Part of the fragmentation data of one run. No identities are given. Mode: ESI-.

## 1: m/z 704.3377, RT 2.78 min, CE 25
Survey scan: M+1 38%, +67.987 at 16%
peaks:
  99.925: 3
  112.985: 100
  115.920: 2
  180.972: 7
  301.209: 4
  377.142: 9
  427.158: 5
  508.343: 3

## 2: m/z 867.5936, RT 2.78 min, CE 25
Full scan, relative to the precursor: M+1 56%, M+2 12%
peaks:
  130.032: 5
  146.081: 10
  147.059: 2
  217.119: 9
  259.112: 5
  277.087: 3
  277.123: 100
  279.233: 12
  301.230: 2
  338.253: 5
  409.291: 2
  539.356: 3

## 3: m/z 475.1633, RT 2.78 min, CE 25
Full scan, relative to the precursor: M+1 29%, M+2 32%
peaks:
  89.925: 84
  90.933: 100
  144.911: 20
  301.231: 37
  330.338: 18
  356.686: 21
  417.162: 42

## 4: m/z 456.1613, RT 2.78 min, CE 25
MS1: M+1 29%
peaks:
  99.925: 100
  115.920: 36
  116.928: 30
  134.105: 8
  301.221: 55
  376.152: 12
  426.151: 11
  456.159: 17

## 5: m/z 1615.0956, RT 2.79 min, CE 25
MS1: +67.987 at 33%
peaks:
  96.830: 4
  98.279: 4
  99.670: 3
  110.952: 3
  115.586: 3
  137.476: 3
  224.069: 5
  267.262: 4
  283.264: 35
  284.267: 15
  301.204: 8
  301.243: 7
  488.540: 4
  508.340: 100
  509.344: 56
  568.359: 10
  569.369: 5
  1372.614: 4

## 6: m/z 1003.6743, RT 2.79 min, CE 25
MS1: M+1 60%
peaks:
  196.038: 7
  283.227: 2
  283.264: 79
  283.301: 2
  480.309: 100

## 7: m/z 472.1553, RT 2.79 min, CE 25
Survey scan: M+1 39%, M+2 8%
peaks:
  99.925: 82
  100.933: 8
  115.920: 100
  116.927: 11
  144.923: 33
  200.005: 3
  283.265: 28
  304.694: 4
  409.147: 4
  423.128: 5
  427.158: 32
  428.177: 8
  444.167: 3

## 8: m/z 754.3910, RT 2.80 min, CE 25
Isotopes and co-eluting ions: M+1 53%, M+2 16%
peaks:
  99.925: 46
  100.933: 4
  115.920: 50
  116.928: 19
  220.991: 2
  239.001: 4
  409.148: 11
  423.127: 10
  427.158: 100
  441.138: 3

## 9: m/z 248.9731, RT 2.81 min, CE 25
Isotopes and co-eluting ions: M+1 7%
peaks:
  112.984: 1
  248.973: 100

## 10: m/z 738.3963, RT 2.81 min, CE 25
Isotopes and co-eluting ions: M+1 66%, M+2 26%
peaks:
  82.044: 4
  99.925: 100
  100.933: 4
  105.094: 3
  115.920: 47
  116.927: 26
  141.935: 4
  215.010: 14
  221.998: 8
  226.900: 7
  301.229: 4
  303.233: 3
  327.234: 6
  364.149: 4
  374.135: 13
  375.143: 9
  392.146: 7
  406.124: 9
  407.133: 5
  410.155: 88
  411.163: 19
  424.133: 20
  425.145: 10
  738.396: 78

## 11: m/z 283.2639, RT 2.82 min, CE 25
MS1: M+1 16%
peaks:
  198.959: 1
  239.204: 1
  253.081: 1
  265.182: 1
  274.083: 1
  283.266: 100

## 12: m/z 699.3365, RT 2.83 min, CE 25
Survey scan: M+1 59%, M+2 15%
peaks:
  100.932: 10
  110.932: 3
  115.920: 100
  146.960: 7
  158.975: 88
  174.955: 23
  226.932: 10
  301.214: 8
  301.249: 3
  414.984: 3
  445.066: 3
  683.496: 4

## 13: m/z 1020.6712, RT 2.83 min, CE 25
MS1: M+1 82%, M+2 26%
peaks:
  196.037: 8
  227.867: 3
  283.264: 76
  301.227: 2
  480.228: 3
  480.309: 100
  480.389: 2

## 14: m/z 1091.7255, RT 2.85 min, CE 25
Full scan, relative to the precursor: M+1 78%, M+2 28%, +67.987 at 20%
peaks:
  224.069: 3
  283.264: 35
  508.341: 100
  568.362: 7

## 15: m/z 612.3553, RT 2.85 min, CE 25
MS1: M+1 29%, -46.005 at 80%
peaks:
  89.023: 3
  152.994: 6
  196.037: 8
  260.300: 2
  268.060: 12
  283.265: 77
  327.232: 21
  385.344: 2
  480.227: 4
  480.309: 100
  522.322: 15
  552.313: 18
  566.266: 5
  612.352: 82

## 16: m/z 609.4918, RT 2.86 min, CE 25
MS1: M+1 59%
peaks:
  255.233: 69
  256.235: 3
  564.260: 3
  609.492: 100

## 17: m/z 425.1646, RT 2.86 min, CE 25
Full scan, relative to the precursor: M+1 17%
peaks:
  97.930: 97
  98.938: 9
  113.925: 100
  114.933: 51
  218.998: 5
  237.008: 6
  407.155: 13
  421.132: 13
  425.164: 70

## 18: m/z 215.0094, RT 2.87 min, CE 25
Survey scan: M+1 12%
peaks:
  214.960: 1
  215.009: 100
  215.048: 1
  215.057: 1
  215.128: 1

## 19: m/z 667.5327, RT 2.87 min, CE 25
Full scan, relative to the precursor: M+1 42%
peaks:
  227.151: 2
  255.233: 100
  256.236: 4
  667.534: 10

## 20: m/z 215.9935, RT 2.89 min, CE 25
peaks:
  144.008: 2
  215.993: 100

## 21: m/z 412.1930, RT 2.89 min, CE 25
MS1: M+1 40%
peaks:
  99.925: 17
  155.951: 34
  255.233: 5
  301.206: 2
  330.055: 2
  412.193: 100

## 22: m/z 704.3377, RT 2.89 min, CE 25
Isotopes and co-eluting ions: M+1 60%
peaks:
  106.058: 7
  112.985: 100
  180.972: 14
  212.113: 5
  222.024: 6
  227.795: 12
  301.215: 9
  453.271: 6
  459.885: 7
  508.343: 7

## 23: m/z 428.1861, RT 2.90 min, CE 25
peaks:
  99.925: 100
  100.925: 22
  100.933: 6
  101.932: 2
  115.920: 51
  116.920: 19
  116.928: 17
  117.927: 7
  117.936: 42
  142.943: 2
  171.947: 10
  239.000: 2
  240.003: 2
  256.235: 2
  410.150: 9
  424.129: 10

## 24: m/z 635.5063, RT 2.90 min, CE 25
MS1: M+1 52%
peaks:
  255.233: 66
  256.236: 3
  552.423: 1
  635.508: 100

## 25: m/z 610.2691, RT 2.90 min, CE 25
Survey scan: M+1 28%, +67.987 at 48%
peaks:
  110.939: 2
  164.926: 3
  196.037: 8
  223.963: 5
  227.769: 3
  255.233: 12
  256.237: 9
  279.990: 11
  298.001: 34
  301.213: 2
  403.193: 8
  447.183: 7
  518.255: 7
  564.263: 100

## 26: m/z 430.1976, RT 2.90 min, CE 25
peaks:
  99.925: 46
  100.925: 33
  100.932: 10
  101.923: 26
  101.933: 5
  115.920: 90
  116.920: 49
  116.928: 68
  117.918: 13
  117.928: 42
  117.936: 10
  118.926: 6
  118.935: 11
  119.934: 13
  138.924: 4
  154.943: 6
  155.951: 16
  159.130: 5
  163.866: 5
  172.954: 100
  173.955: 60
  194.843: 5
  205.866: 4
  250.911: 5
  301.223: 5
  356.163: 6
  372.153: 7
  412.194: 65

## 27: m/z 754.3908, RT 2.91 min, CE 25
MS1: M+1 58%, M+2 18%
peaks:
  99.925: 43
  100.933: 4
  115.920: 42
  116.928: 16
  220.990: 2
  239.001: 4
  252.010: 2
  301.206: 3
  409.148: 9
  423.127: 10
  427.158: 100
  441.135: 2

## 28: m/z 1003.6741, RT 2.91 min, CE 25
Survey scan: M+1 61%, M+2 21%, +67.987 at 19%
peaks:
  196.038: 6
  283.264: 74
  480.309: 100

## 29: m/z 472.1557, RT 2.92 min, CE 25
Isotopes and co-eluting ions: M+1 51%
peaks:
  99.925: 83
  115.920: 100
  116.928: 14
  144.921: 36
  161.892: 14
  301.206: 12
  427.158: 29

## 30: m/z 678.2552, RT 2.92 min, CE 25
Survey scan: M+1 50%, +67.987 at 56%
peaks:
  110.947: 3
  138.871: 4
  166.026: 3
  236.947: 5
  279.992: 8
  298.002: 11
  301.217: 11
  304.936: 11
  325.996: 25
  413.221: 18
  564.263: 100
  632.249: 14

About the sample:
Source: Mus musculus
MS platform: Thermo Q Exactive Plus Orbitrap
Sample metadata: genotype: wild type; time: 3 h NAC; method: negative mode, reversed phase C18; treatment: 24 h fasting then N-acetylcysteine; material: liver; chromatography: Reversed phase; ACQUITY UPLC CSH C18 (100 x 2.1mm,1.7um)
Study: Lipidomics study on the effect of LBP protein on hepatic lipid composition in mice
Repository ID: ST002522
